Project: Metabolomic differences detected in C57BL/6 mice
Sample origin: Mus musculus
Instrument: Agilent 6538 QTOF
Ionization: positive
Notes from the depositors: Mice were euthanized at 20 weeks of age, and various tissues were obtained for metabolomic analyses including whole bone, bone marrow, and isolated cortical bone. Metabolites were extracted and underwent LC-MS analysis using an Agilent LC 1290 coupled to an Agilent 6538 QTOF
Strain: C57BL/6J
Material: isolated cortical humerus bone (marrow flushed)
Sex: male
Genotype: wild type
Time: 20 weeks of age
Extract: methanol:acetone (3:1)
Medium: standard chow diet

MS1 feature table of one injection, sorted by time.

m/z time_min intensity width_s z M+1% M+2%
1180.080 3.62 1.7e3 7 - - -
254.810 3.64 9.4e3 27 - - -
256.807 3.64 8.0e3 26 - - -
452.602 3.64 6.6e3 12 - - -
454.594 3.64 5.4e3 11 - - -
262.754 3.64 4.6e3 14 - - -
446.658 3.64 4.6e3 20 - - -
334.688 3.64 4.2e3 7 - - -
336.682 3.64 3.9e3 12 - - -
338.683 3.64 3.5e3 10 - - -
510.556 3.64 3.5e3 15 - - -
456.599 3.64 3.4e3 11 - - -
570.513 3.64 2.9e3 12 - - -
468.574 3.64 2.9e3 10 - - -
688.422 3.64 2.8e3 11 - - -
704.400 3.64 2.7e3 10 - - -
896.246 3.64 2.7e3 11 - - -
568.521 3.64 2.7e3 11 - - -
470.571 3.64 2.7e3 10 - - -
934.230 3.64 2.7e3 10 - - -
450.606 3.64 2.6e3 7 - - -
788.358 3.64 2.5e3 15 - - -
938.223 3.64 2.4e3 8 - - -
882.267 3.64 2.3e3 10 - - -
644.444 3.64 2.3e3 12 - - -
588.487 3.64 2.2e3 5 - - -
928.195 3.64 2.2e3 7 - - -
646.441 3.64 2.1e3 5 - - -
660.425 3.64 2.0e3 8 - - -
946.254 3.64 1.8e3 12 - - -
752.413 3.64 1.8e3 12 - - -
460.635 3.64 1.7e3 7 - - -
1224.066 3.64 1.7e3 12 - - -
322.708 3.66 8.8e3 12 - - -
572.325 3.66 7.4e3 10 2 40 -
260.757 3.66 4.0e3 14 - - -
381.073 3.66 3.6e3 12 - - -
188.824 3.66 3.0e3 10 - - -
324.704 3.66 3.0e3 10 - - -
586.489 3.66 2.9e3 11 - - -
